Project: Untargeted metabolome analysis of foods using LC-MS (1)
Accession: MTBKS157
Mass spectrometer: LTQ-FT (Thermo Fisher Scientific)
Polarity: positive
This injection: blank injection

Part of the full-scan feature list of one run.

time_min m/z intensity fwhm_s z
45.51 552.444 2.5e3 18 -
45.55 279.159 2.7e3 11 -
45.59 199.988 4.6e3 9 -
45.59 227.983 2.8e3 11 -
45.62 199.987 3.6e3 9 -
45.62 690.555 3.3e3 24 -
45.62 1381.053 2.5e3 30 -
45.66 613.841 3.3e3 6 -
45.73 279.159 2.2e3 13 -
45.80 392.287 3.2e3 15 -
45.83 613.808 2.6e3 13 -
45.87 430.243 3.1e3 17 -
46.02 279.159 2.4e3 26 -
46.05 424.946 2.4e3 33 -
46.05 394.593 2.2e3 55 -
46.09 690.529 3.1e3 28 -
46.12 198.185 2.9e3 56 -
46.12 394.599 2.6e3 42 -
46.24 325.210 2.5e3 26 -
46.31 789.183 2.5e3 46 -
46.45 392.287 3.7e3 35 -
46.45 279.159 2.5e3 22 -
46.49 249.206 3.6e3 55 -
46.49 613.813 2.9e3 24 -
46.68 552.442 2.2e3 28 -
46.71 613.822 3.6e3 26 -
46.71 199.987 2.6e3 13 -
46.71 325.210 2.4e3 24 -
46.86 483.719 5.6e3 928 -
46.86 518.461 5.2e3 1286 -
46.86 845.073 4.6e3 112 -
46.86 559.449 4.5e3 1225 -
46.86 480.490 3.9e3 574 -
46.86 745.537 3.5e3 133 -
46.86 564.274 3.4e3 24 -
46.86 479.849 3.3e3 485 -
46.86 520.336 3.1e3 109 -
46.86 266.232 3.1e3 84 -
46.86 520.210 3.0e3 334 -
46.86 963.528 2.8e3 262 -
46.86 480.169 2.7e3 546 -
46.86 448.258 2.7e3 44 -
46.86 844.081 2.5e3 20 -
46.86 559.884 2.5e3 364 -
46.86 449.378 2.4e3 42 -
46.86 842.107 2.4e3 17 -
46.86 451.068 2.3e3 20 -
46.86 527.071 2.2e3 42 -
46.89 481.132 5.4e3 1546 -
46.89 613.833 4.6e3 15 -
46.89 519.584 3.2e3 784 2
46.89 450.222 2.4e3 111 -
46.93 613.812 3.5e3 48 -
47.08 279.159 2.4e3 59 -
47.15 392.287 3.5e3 64 -
47.22 249.206 3.8e3 44 -
47.22 198.185 3.0e3 129 -
47.30 199.029 2.9e3 39 -
47.44 424.956 2.2e3 26 -
47.51 613.822 3.1e3 39 -
47.62 613.843 2.7e3 13 -
47.66 325.210 2.6e3 41 -
47.66 394.607 2.1e3 26 -
47.69 789.203 2.2e3 22 -
47.77 479.849 2.3e3 13 -
47.80 249.206 3.8e3 79 -
47.84 325.210 3.2e3 28 -
47.88 552.446 2.3e3 35 -
47.95 266.232 2.8e3 129 -
48.13 552.457 2.9e3 41 -
48.17 690.573 3.8e3 9 -
48.17 789.220 2.5e3 13 -
48.20 533.340 2.6e3 13 -
48.24 199.029 2.3e3 48 -
48.31 199.987 3.6e3 15 -
48.31 279.159 2.4e3 13 -
48.35 227.982 5.1e3 9 -
48.35 613.838 3.6e3 26 -
48.35 690.561 3.5e3 35 -
48.35 1381.078 3.5e3 38 -
48.35 789.211 2.6e3 40 -
48.35 1221.989 2.4e3 70 -
48.42 394.610 2.2e3 24 -
48.57 392.287 3.0e3 20 -
48.57 279.159 2.3e3 18 -
48.61 690.579 2.8e3 11 -
48.61 198.184 2.2e3 42 -
48.68 690.559 3.3e3 7 -
48.76 279.159 2.6e3 18 -
48.83 392.287 4.0e3 57 -
48.90 613.848 3.1e3 9 -
48.90 690.582 3.0e3 11 -
48.97 279.159 2.9e3 11 -
49.01 394.614 2.4e3 76 -
49.01 1110.195 2.3e3 26 -
49.12 199.029 2.6e3 41 -
49.15 198.185 3.1e3 58 -
49.19 613.836 3.7e3 43 -
49.19 690.559 3.0e3 21 -
49.19 279.159 2.3e3 25 -
49.26 424.957 2.2e3 33 -
49.43 613.810 3.1e3 10 -
49.47 690.548 4.0e3 31 -
49.47 552.443 2.8e3 31 -
49.47 198.184 2.1e3 31 -
49.50 613.824 3.5e3 60 -
49.56 266.232 3.0e3 35 -
49.60 279.159 2.2e3 21 -
49.60 199.987 2.2e3 18 -
49.63 552.459 2.3e3 10 -
49.67 392.287 3.3e3 47 -
49.67 690.554 3.0e3 29 -
49.73 552.446 2.8e3 21 -
49.73 394.608 2.4e3 46 -
49.73 424.961 2.3e3 56 -
49.77 789.203 2.5e3 52 -
49.77 1381.054 2.2e3 54 -
49.84 613.850 2.9e3 21 -
49.84 1110.214 2.6e3 23 -
49.91 613.840 2.7e3 17 -
50.02 613.860 2.3e3 10 -
50.09 199.988 2.9e3 8 -
50.09 394.615 2.2e3 17 -
50.16 249.206 3.8e3 92 -
50.19 690.521 2.9e3 27 -
50.30 198.185 3.6e3 17 -
50.34 552.430 2.4e3 19 -
50.47 1110.220 3.1e3 36 -
50.47 279.159 2.4e3 31 -
50.47 552.447 2.3e3 47 -
50.54 392.287 3.3e3 12 -
50.60 287.222 2.2e3 12 -
50.64 690.565 2.7e3 12 -
50.64 613.833 2.6e3 12 -
50.67 394.601 2.4e3 34 -
50.71 279.159 2.4e3 55 -
50.74 199.029 2.4e3 68 -
50.77 789.182 2.2e3 30 -
50.81 198.185 3.3e3 24 -
50.81 613.797 3.1e3 16 -
50.84 613.814 3.3e3 14 -
50.84 266.232 3.2e3 68 -
50.84 690.537 3.2e3 28 -
50.94 552.427 2.3e3 14 -
50.97 392.287 4.0e3 74 -
50.97 613.808 3.5e3 8 -
50.97 199.029 2.4e3 41 -
51.14 449.940 2.2e3 186 -
51.17 1381.031 2.5e3 36 -
51.21 163.132 4.9e3 13 -
51.21 613.829 4.0e3 27 -
51.24 789.185 2.6e3 36 -
51.32 163.133 2.6e3 23 -
51.39 424.961 2.6e3 29 -
51.42 249.206 4.1e3 123 -
51.49 394.597 3.0e3 34 -
51.56 274.165 2.2e3 8 -
51.60 613.815 3.8e3 34 -
51.63 199.987 3.9e3 8 -
51.63 394.604 2.6e3 13 -
51.70 1110.221 2.3e3 47 -
51.74 279.159 2.2e3 34 -
51.77 266.232 3.0e3 77 -
51.81 552.447 2.5e3 37 -
51.85 1110.241 2.4e3 13 -
51.88 325.210 3.2e3 47 -
51.95 424.959 2.3e3 26 -
51.95 394.611 2.3e3 62 -
51.99 279.159 2.2e3 28 -
52.10 613.816 2.6e3 34 -
52.10 789.181 2.3e3 26 -
52.17 1381.057 2.4e3 45 -
52.21 199.029 2.3e3 67 -
52.24 424.967 2.1e3 30 -
52.28 392.287 4.1e3 62 -
52.42 690.554 3.4e3 39 -
52.42 789.200 2.3e3 66 -
52.49 249.206 4.0e3 17 -
52.49 279.159 2.3e3 37 -
52.49 1110.243 2.3e3 17 -
52.56 480.811 2.2e3 586 -
52.60 613.821 3.7e3 47 -
52.67 690.544 3.6e3 45 -
52.67 552.438 2.7e3 38 -
52.67 1110.277 2.3e3 13 -
52.70 207.159 2.9e3 23 -
52.85 224.185 2.5e3 13 -
52.85 1381.036 2.3e3 17 -
52.85 279.159 2.2e3 21 -
52.95 279.159 2.8e3 10 -
52.99 199.029 2.5e3 60 -
53.06 1110.302 2.3e3 28 -
53.24 613.831 3.9e3 39 -
53.24 552.451 2.5e3 20 -
53.28 394.609 2.1e3 37 -
53.35 690.559 3.5e3 37 -
53.39 262.165 2.2e3 47 -
53.42 424.965 2.6e3 39 -
53.53 249.206 3.6e3 69 -
53.57 279.159 2.8e3 13 -
